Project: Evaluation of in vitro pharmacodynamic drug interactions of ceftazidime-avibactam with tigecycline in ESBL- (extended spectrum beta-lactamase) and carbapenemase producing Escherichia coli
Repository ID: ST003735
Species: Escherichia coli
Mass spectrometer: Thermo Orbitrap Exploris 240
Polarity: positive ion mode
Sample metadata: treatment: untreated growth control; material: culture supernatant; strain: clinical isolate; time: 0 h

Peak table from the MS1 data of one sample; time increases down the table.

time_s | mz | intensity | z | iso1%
741 | 193.0817 | 3.4e6 | - | -
741 | 561.7797 | 8.1e5 | - | -
742 | 407.2285 | 4.1e6 | 1 | 22
742 | 421.1861 | 1.1e6 | 1 | 18
742 | 170.0922 | 7.3e5 | - | -
743 | 695.8420 | 1.3e6 | - | -
743 | 365.1849 | 1.2e6 | 1 | 14
744 | 267.1337 | 5.3e6 | 1 | 14
744 | 345.2241 | 6.2e5 | - | -
744 | 343.2085 | 6.1e5 | - | -
744 | 110.0712 | 5.9e5 | - | -
745 | 90.0548 | 4.1e6 | - | -
745 | 460.3125 | 3.7e6 | 1 | 20
746 | 86.0963 | 5.5e6 | - | -
746 | 241.0818 | 1.6e6 | 1 | 9
746 | 497.2588 | 1.4e6 | 2 | 52
746 | 542.2562 | 1.3e6 | - | -
746 | 299.0846 | 1.1e6 | - | -
746 | 553.1983 | 8.5e5 | - | -
746 | 767.4031 | 7.3e5 | 1 | 38
746 | 226.1549 | 7.3e5 | - | -
747 | 362.1555 | 3.8e6 | 1 | 17
747 | 136.5893 | 3.2e6 | - | -
747 | 267.1580 | 7.5e5 | - | -
748 | 161.1283 | 1.0e6 | - | -
748 | 429.2453 | 6.9e5 | - | -
749 | 86.0963 | 5.1e6 | - | -
749 | 175.1188 | 2.9e6 | 1 | 9
749 | 176.0552 | 2.5e6 | 1 | 8
749 | 227.1137 | 2.1e6 | 1 | 9
749 | 278.6635 | 2.0e6 | 2 | 24
749 | 88.0392 | 8.1e5 | - | -
749 | 432.1722 | 7.2e5 | - | -
749 | 239.1137 | 7.1e5 | - | -
749 | 431.1881 | 6.3e5 | - | -
750 | 90.0548 | 4.1e6 | - | -
750 | 294.1809 | 3.4e6 | 1 | 18
750 | 104.0705 | 2.5e6 | 1 | 7
750 | 273.1686 | 1.7e6 | 1 | 8
750 | 133.5840 | 1.1e6 | - | -
750 | 246.1709 | 6.2e5 | - | -
750 | 525.7694 | 6.2e5 | - | -
751 | 70.0650 | 4.5e6 | - | -
751 | 378.1505 | 2.2e6 | 1 | 17
751 | 137.0910 | 1.5e6 | - | -
752 | 191.0661 | 1.9e6 | - | -
753 | 372.2239 | 3.7e6 | 1 | 18
753 | 228.1705 | 3.4e6 | 1 | 13
753 | 247.1785 | 2.7e6 | 1 | 6
753 | 562.2776 | 1.2e6 | 2 | 49
753 | 72.0794 | 1.1e6 | - | -
753 | 403.2296 | 1.1e6 | 1 | 20
753 | 147.1127 | 9.9e5 | - | -
753 | 382.1719 | 7.8e5 | - | -
753 | 129.1021 | 7.7e5 | - | -
754 | 217.0817 | 5.7e6 | 1 | 10
754 | 118.0861 | 4.9e6 | - | -
754 | 235.0923 | 3.3e6 | - | -
754 | 517.7720 | 2.1e6 | 2 | 46
754 | 348.1398 | 9.6e5 | 1 | 14
755 | 404.2024 | 2.5e6 | 1 | 18
755 | 246.1904 | 9.0e5 | - | -
755 | 60.0443 | 6.8e5 | - | -
756 | 361.2079 | 6.4e6 | 1 | 17
756 | 303.2024 | 8.2e5 | - | -
758 | 118.0861 | 4.7e6 | - | -
758 | 373.1716 | 5.8e5 | - | -
759 | 192.0865 | 1.5e6 | 1 | 9
761 | 532.2672 | 8.9e5 | 2 | 57
761 | 157.1083 | 8.7e5 | - | -
761 | 519.2594 | 7.5e5 | 2 | 48
761 | 386.2396 | 7.3e5 | 1 | 20
761 | 456.7244 | 6.4e5 | 2 | 46
761 | 384.1764 | 6.2e5 | 1 | 17
762 | 425.2616 | 3.2e6 | 1 | 17
762 | 395.2036 | 1.4e6 | 1 | 17
762 | 334.1796 | 1.2e6 | 2 | 38
762 | 314.1708 | 9.0e5 | 1 | 21
762 | 727.8881 | 8.7e5 | 2 | 67
762 | 325.1392 | 6.0e5 | - | -
763 | 402.1869 | 6.9e6 | 1 | 21
763 | 483.2432 | 7.2e5 | 2 | 59
763 | 270.1810 | 6.8e5 | - | -
763 | 247.1397 | 6.2e5 | - | -
763 | 188.1756 | 6.0e5 | - | -
764 | 375.2236 | 6.3e6 | 1 | 18
764 | 118.0861 | 4.7e6 | - | -
764 | 386.1321 | 9.8e5 | 1 | 15
764 | 244.1553 | 8.7e5 | - | -
764 | 347.2286 | 7.1e5 | 1 | 20
764 | 411.2235 | 5.0e6 | 1 | 19
765 | 84.0806 | 6.2e5 | - | -
766 | 70.0650 | 4.4e6 | - | -
766 | 226.1549 | 4.2e6 | 1 | 14
766 | 245.1628 | 2.3e6 | 1 | 9
766 | 70.0638 | 1.4e6 | - | -
766 | 506.2450 | 1.2e6 | 1 | 21
766 | 487.3232 | 5.8e5 | 1 | 20
767 | 118.0861 | 4.9e6 | - | -
767 | 407.1957 | 1.9e6 | 1 | 20
767 | 122.5862 | 1.3e6 | - | -
768 | 235.0924 | 1.7e6 | 1 | 13
768 | 415.2185 | 1.2e6 | 1 | 19
768 | 303.1119 | 1.0e6 | 1 | 13
768 | 271.1034 | 6.2e5 | - | -
768 | 385.1956 | 5.7e5 | - | -
769 | 421.1861 | 2.1e6 | 1 | 14
769 | 267.1086 | 1.3e6 | 1 | 13
769 | 212.0665 | 1.0e6 | - | -
769 | 102.0548 | 9.6e5 | - | -
769 | 532.2831 | 8.0e5 | 1 | 20
769 | 262.1394 | 7.1e5 | 1 | 21
770 | 367.1973 | 1.3e6 | 1 | 18
770 | 74.0599 | 1.2e6 | - | -
771 | 590.7881 | 6.1e5 | 2 | 56
772 | 116.0686 | 6.2e5 | - | -
774 | 245.0767 | 1.5e6 | 1 | 10
775 | 86.0963 | 5.2e6 | - | -
775 | 386.2144 | 1.7e6 | 1 | 18
776 | 311.1235 | 1.8e6 | 1 | 16
776 | 257.1243 | 1.6e6 | - | -
776 | 374.2144 | 1.2e6 | - | -
776 | 310.1871 | 3.3e6 | 1 | 17
776 | 156.0766 | 2.0e6 | - | -
776 | 221.0766 | 9.8e5 | - | -
776 | 278.1530 | 7.2e5 | - | -
777 | 86.0963 | 5.4e6 | - | -
777 | 118.0861 | 5.2e6 | - | -
777 | 285.2030 | 1.2e6 | 1 | 21
778 | 364.1347 | 9.2e5 | - | -
779 | 175.0865 | 1.4e6 | - | -
780 | 523.3416 | 5.4e6 | 1 | 18
780 | 90.0548 | 3.9e6 | - | -
780 | 157.1083 | 2.3e6 | 1 | 10
780 | 697.4528 | 2.0e6 | 1 | 28
780 | 130.0973 | 2.0e6 | - | -
780 | 355.2504 | 1.0e6 | - | -
780 | 112.0868 | 6.6e5 | - | -
780 | 371.2121 | 6.6e5 | - | -
781 | 180.1353 | 1.0e6 | - | -
781 | 60.0555 | 9.8e5 | - | -
782 | 512.2933 | 7.2e5 | 1 | 30
782 | 633.3379 | 5.7e5 | - | -
783 | 399.2381 | 2.1e6 | 1 | 14
783 | 197.1006 | 1.2e6 | - | -
783 | 175.0856 | 9.0e5 | - | -
783 | 175.1077 | 8.5e5 | - | -
784 | 72.0806 | 3.1e6 | - | -
784 | 175.1284 | 6.9e5 | - | -
785 | 188.1755 | 3.8e6 | 1 | 8
786 | 227.1137 | 1.2e6 | 1 | 9
787 | 285.0844 | 1.8e6 | - | -
787 | 201.1107 | 7.4e5 | 2 | 22
788 | 90.0548 | 3.8e6 | - | -
788 | 401.2141 | 1.0e6 | 1 | 17
788 | 429.2455 | 6.3e5 | 1 | 19
789 | 416.1662 | 1.3e6 | 1 | 17
789 | 416.2249 | 8.0e5 | - | -
789 | 72.0806 | 3.2e6 | - | -
789 | 311.1731 | 9.0e5 | - | -
789 | 479.7239 | 8.1e5 | 2 | 45
789 | 474.2556 | 5.9e5 | - | -
789 | 569.7593 | 5.8e5 | 2 | 42
790 | 150.0581 | 3.6e6 | - | -
790 | 303.1120 | 2.9e6 | 1 | 12
790 | 372.2239 | 6.5e5 | 1 | 36
790 | 239.1137 | 6.3e5 | - | -
791 | 244.1654 | 5.7e6 | 1 | 12
791 | 90.0548 | 3.8e6 | 1 | 4
791 | 156.0765 | 1.8e6 | - | -
791 | 256.6449 | 7.4e5 | - | -
792 | 129.1021 | 1.7e6 | - | -
792 | 74.0599 | 1.1e6 | - | -
793 | 131.1289 | 5.9e6 | - | -
793 | 512.2823 | 1.2e6 | 1 | 27
794 | 147.1071 | 2.4e6 | 1 | 9
794 | 272.1715 | 2.3e6 | 1 | 14
794 | 147.1067 | 1.4e6 | 1 | 16
795 | 157.1082 | 1.8e6 | - | -
795 | 147.0875 | 1.8e6 | - | -
795 | 213.0980 | 1.6e6 | - | -
795 | 147.1365 | 1.6e6 | - | -
795 | 501.3753 | 9.1e5 | - | -
795 | 286.1506 | 8.3e5 | - | -
796 | 346.2082 | 2.6e6 | 1 | 15
796 | 228.4179 | 7.1e5 | - | -
796 | 317.1929 | 7.0e5 | - | -
796 | 284.1714 | 6.5e5 | - | -
796 | 477.2699 | 6.1e5 | - | -
796 | 655.3397 | 5.9e5 | - | -
797 | 153.1327 | 7.1e6 | - | -
797 | 173.1282 | 1.7e6 | - | -
797 | 101.1072 | 1.5e6 | - | -
798 | 136.1061 | 1.7e6 | - | -
798 | 269.1493 | 1.5e6 | 1 | 12
799 | 147.1163 | 5.3e6 | - | -
799 | 147.1093 | 4.0e6 | - | -
799 | 439.2181 | 3.8e6 | 1 | 20
799 | 130.0890 | 1.5e6 | - | -
799 | 147.1196 | 1.3e6 | - | -
799 | 373.2077 | 7.8e5 | - | -
799 | 147.1597 | 7.1e5 | - | -
799 | 228.4161 | 5.7e5 | - | -
800 | 542.2923 | 1.7e6 | 1 | 22
800 | 358.2081 | 1.6e6 | - | -
800 | 371.2318 | 1.2e6 | - | -
800 | 147.1185 | 1.1e6 | - | -
800 | 467.2243 | 5.8e5 | - | -
801 | 225.1265 | 4.2e6 | - | -
801 | 277.1390 | 2.5e6 | 1 | 13
801 | 147.1362 | 1.2e6 | - | -
801 | 508.2799 | 7.3e5 | - | -
801 | 147.1225 | 5.8e5 | - | -
801 | 290.1455 | 5.4e6 | 1 | 12
801 | 459.2668 | 8.5e5 | - | -
802 | 333.2128 | 6.1e6 | 1 | 16
802 | 375.2234 | 4.7e6 | 1 | 19
802 | 695.3274 | 1.3e6 | 2 | 57
802 | 396.2364 | 9.0e5 | 2 | 52
803 | 490.2500 | 3.8e6 | 1 | 20
803 | 557.3032 | 2.6e6 | 1 | 25
803 | 569.7770 | 1.1e6 | 2 | 71
803 | 128.0704 | 9.1e5 | - | -
803 | 662.3111 | 8.0e5 | 1 | 23
804 | 103.1228 | 6.0e5 | - | -
805 | 507.2773 | 3.3e6 | 2 | 51
805 | 331.2084 | 1.3e6 | 1 | 14
806 | 86.0963 | 6.1e6 | - | -
806 | 285.2030 | 4.0e6 | 1 | 13
806 | 218.1497 | 2.8e6 | 1 | 10
806 | 74.0599 | 1.1e6 | - | -
806 | 494.3079 | 8.2e5 | 1 | 29
806 | 388.2187 | 6.6e5 | 1 | 14
807 | 247.6577 | 7.0e5 | - | -
807 | 205.1181 | 6.8e5 | - | -
807 | 143.1052 | 6.6e5 | - | -
807 | 539.7723 | 5.8e5 | 2 | 55
808 | 72.0806 | 3.1e6 | - | -
808 | 241.0309 | 1.6e6 | - | -
808 | 258.1445 | 8.9e5 | - | -
809 | 249.0451 | 2.0e6 | - | -
809 | 245.0380 | 1.4e6 | - | -
809 | 278.6509 | 6.6e5 | 2 | 27
811 | 86.0963 | 5.3e6 | - | -
811 | 84.0805 | 3.3e6 | - | -
811 | 304.1612 | 1.9e6 | 1 | 13
811 | 304.1742 | 7.0e5 | - | -
812 | 90.0548 | 4.1e6 | - | -
812 | 150.0581 | 3.4e6 | - | -
813 | 213.0981 | 5.7e6 | 1 | 8
814 | 690.3118 | 1.1e6 | 2 | 59
815 | 104.0705 | 2.1e6 | - | -
815 | 555.2767 | 1.1e6 | 1 | 25
815 | 501.3754 | 1.1e6 | 1 | 22
815 | 289.1867 | 8.9e5 | 1 | 12
815 | 526.2432 | 7.2e5 | 2 | 44
815 | 251.1915 | 6.4e5 | 2 | 30
816 | 72.0806 | 3.1e6 | - | -
816 | 243.1086 | 1.6e6 | 1 | 10
816 | 290.1457 | 1.3e6 | 1 | 13
817 | 397.2555 | 2.6e6 | 1 | 24
817 | 427.7092 | 1.2e6 | 2 | 35
818 | 277.1391 | 1.6e6 | 1 | 13
818 | 360.1987 | 7.7e5 | 1 | 14
819 | 247.1532 | 9.3e5 | - | -
819 | 354.1769 | 8.1e5 | 1 | 15
819 | 267.1086 | 6.0e5 | 1 | 20
821 | 70.0649 | 5.8e6 | - | -
821 | 72.0806 | 3.1e6 | - | -
821 | 276.1554 | 2.1e6 | 1 | 12
823 | 70.0650 | 7.2e6 | - | -
823 | 117.0738 | 2.5e6 | 1 | 8
824 | 490.2503 | 2.2e6 | 1 | 22
824 | 134.1003 | 1.5e6 | - | -
824 | 150.0581 | 3.1e6 | - | -
825 | 262.1395 | 3.3e6 | 1 | 11
825 | 301.2231 | 2.7e6 | 1 | 13
825 | 74.0599 | 1.1e6 | - | -
825 | 240.1705 | 8.5e5 | 1 | 12
825 | 258.1943 | 7.0e5 | - | -
825 | 766.8693 | 6.6e5 | 2 | 76
826 | 129.1021 | 3.9e6 | - | -
826 | 588.4071 | 2.9e6 | 1 | 29
827 | 72.0806 | 3.3e6 | - | -
827 | 294.7073 | 2.7e6 | 2 | 28
828 | 156.0766 | 1.1e6 | - | -
828 | 526.2976 | 6.7e5 | 1 | 31
828 | 130.0497 | 6.3e5 | - | -
829 | 275.1711 | 7.1e6 | 1 | 13
829 | 266.1659 | 8.1e5 | 2 | 27
829 | 439.1950 | 6.7e5 | 2 | 30
830 | 243.1086 | 2.2e6 | 1 | 11
830 | 577.7746 | 7.1e5 | 2 | 55
830 | 116.0725 | 6.8e5 | - | -
830 | 450.7117 | 6.2e5 | 2 | 33
832 | 425.2616 | 4.1e6 | 1 | 19
832 | 213.1345 | 1.1e6 | 2 | 28
832 | 512.2820 | 7.8e5 | 1 | 29
832 | 374.2143 | 6.0e5 | 1 | 20
833 | 277.1634 | 8.8e5 | - | -
833 | 218.1567 | 8.2e5 | - | -
833 | 425.2139 | 7.4e5 | 1 | 17
833 | 390.2092 | 5.7e5 | - | -
834 | 467.7057 | 7.9e5 | 2 | 40
835 | 118.0861 | 4.9e6 | - | -
835 | 150.0581 | 3.2e6 | - | -
835 | 200.1392 | 2.0e6 | 1 | 11
835 | 240.1315 | 6.1e5 | 1 | 14
837 | 690.3116 | 2.7e6 | 2 | 58
837 | 360.1986 | 1.1e6 | 1 | 10
837 | 479.2222 | 5.7e5 | 2 | 39
837 | 218.1552 | 6.8e5 | - | -
839 | 150.0581 | 3.3e6 | - | -
839 | 84.0806 | 1.7e6 | - | -
841 | 86.0963 | 5.2e6 | - | -
841 | 201.1232 | 2.7e6 | 1 | 10
841 | 74.0599 | 1.0e6 | - | -
842 | 72.0806 | 3.2e6 | - | -
843 | 186.0159 | 8.3e5 | - | -
843 | 577.2821 | 7.4e5 | 1 | 22
843 | 230.1497 | 6.0e5 | - | -
844 | 294.1479 | 7.4e6 | 1 | 14
845 | 606.8192 | 6.3e5 | 1 | 23
845 | 372.1510 | 5.7e5 | - | -
846 | 334.1605 | 8.6e5 | - | -
846 | 489.2411 | 6.1e5 | - | -
848 | 290.1456 | 1.7e6 | 1 | 13
848 | 393.1984 | 7.0e5 | 2 | 31
848 | 405.1977 | 6.3e5 | - | -
849 | 88.0391 | 3.8e6 | 1 | 4
849 | 371.0248 | 1.2e6 | - | -
849 | 405.2089 | 8.8e5 | 1 | 16
849 | 503.3182 | 8.5e5 | 1 | 25
849 | 252.1628 | 5.9e5 | 2 | 33
850 | 256.6448 | 7.9e5 | - | -
850 | 84.0806 | 1.2e6 | - | -
850 | 305.1584 | 6.7e5 | - | -
851 | 361.1827 | 3.3e6 | 1 | 14
851 | 275.1712 | 8.6e5 | 1 | 12
851 | 303.1772 | 7.2e5 | 1 | 12
852 | 425.2140 | 2.8e6 | 1 | 21
852 | 333.1401 | 1.7e6 | 1 | 13
853 | 262.1507 | 6.5e6 | 1 | 9
853 | 72.0806 | 3.0e6 | - | -
853 | 262.1396 | 2.2e6 | 1 | 12
854 | 192.0865 | 6.3e5 | - | -
855 | 84.0806 | 1.3e6 | - | -
855 | 479.5790 | 5.8e5 | 3 | 50
855 | 428.7352 | 5.7e5 | 2 | 37
856 | 718.8644 | 2.1e6 | 2 | 64
856 | 173.1283 | 1.8e6 | 1 | 8
856 | 573.2983 | 1.8e6 | 1 | 21
856 | 609.2604 | 1.1e6 | 1 | 28
856 | 222.6555 | 6.1e5 | 2 | 28
857 | 163.1075 | 4.2e6 | 1 | 5
857 | 333.1878 | 1.0e6 | 1 | 14
857 | 347.1922 | 5.8e5 | 1 | 15
858 | 84.0806 | 1.3e6 | - | -
858 | 318.2132 | 8.9e5 | 1 | 14
858 | 145.0970 | 6.6e5 | - | -
859 | 86.0963 | 5.3e6 | - | -
859 | 338.1819 | 3.3e6 | 1 | 17
859 | 104.0705 | 2.0e6 | - | -
859 | 100.0756 | 1.1e6 | - | -
859 | 261.1555 | 9.3e5 | 1 | 13
859 | 494.3080 | 6.9e5 | 1 | 28
860 | 70.0650 | 4.0e6 | - | -
860 | 258.1446 | 2.5e6 | 1 | 11
860 | 275.2074 | 8.2e5 | 1 | 16
861 | 106.0497 | 1.5e6 | - | -
862 | 285.1653 | 2.1e6 | 1 | 10
862 | 377.2028 | 7.4e5 | 1 | 19
862 | 668.9928 | 1.2e6 | 3 | 92
862 | 570.7849 | 1.1e6 | 2 | 44
863 | 310.1758 | 3.0e6 | 1 | 15
863 | 328.0628 | 1.1e6 | - | -
864 | 297.0479 | 2.7e6 | 1 | 10
865 | 447.2306 | 1.3e6 | - | -
865 | 652.8196 | 9.5e5 | 2 | 75
866 | 86.0963 | 5.0e6 | - | -
868 | 391.1934 | 2.6e6 | 1 | 14
868 | 699.8509 | 8.8e5 | 2 | 70
868 | 613.3293 | 6.9e5 | 1 | 28
868 | 246.1559 | 6.4e5 | - | -
869 | 190.6181 | 4.6e6 | 2 | 17
869 | 360.1986 | 3.5e6 | 1 | 13
869 | 322.7078 | 1.7e6 | 2 | 25
869 | 590.8061 | 1.4e6 | 2 | 55
869 | 319.1721 | 1.4e6 | 1 | 11
869 | 269.1605 | 8.9e5 | - | -
869 | 419.2371 | 6.2e5 | - | -
870 | 129.1020 | 6.5e5 | - | -
871 | 397.2382 | 1.2e6 | - | -
872 | 397.2416 | 1.3e6 | - | -
873 | 208.6525 | 5.3e6 | 2 | 20
873 | 89.1072 | 1.2e6 | - | -
873 | 84.0791 | 6.1e5 | - | -
874 | 551.3028 | 2.8e6 | 1 | 27
874 | 314.0979 | 2.7e6 | 1 | 17
874 | 305.1583 | 2.0e6 | - | -
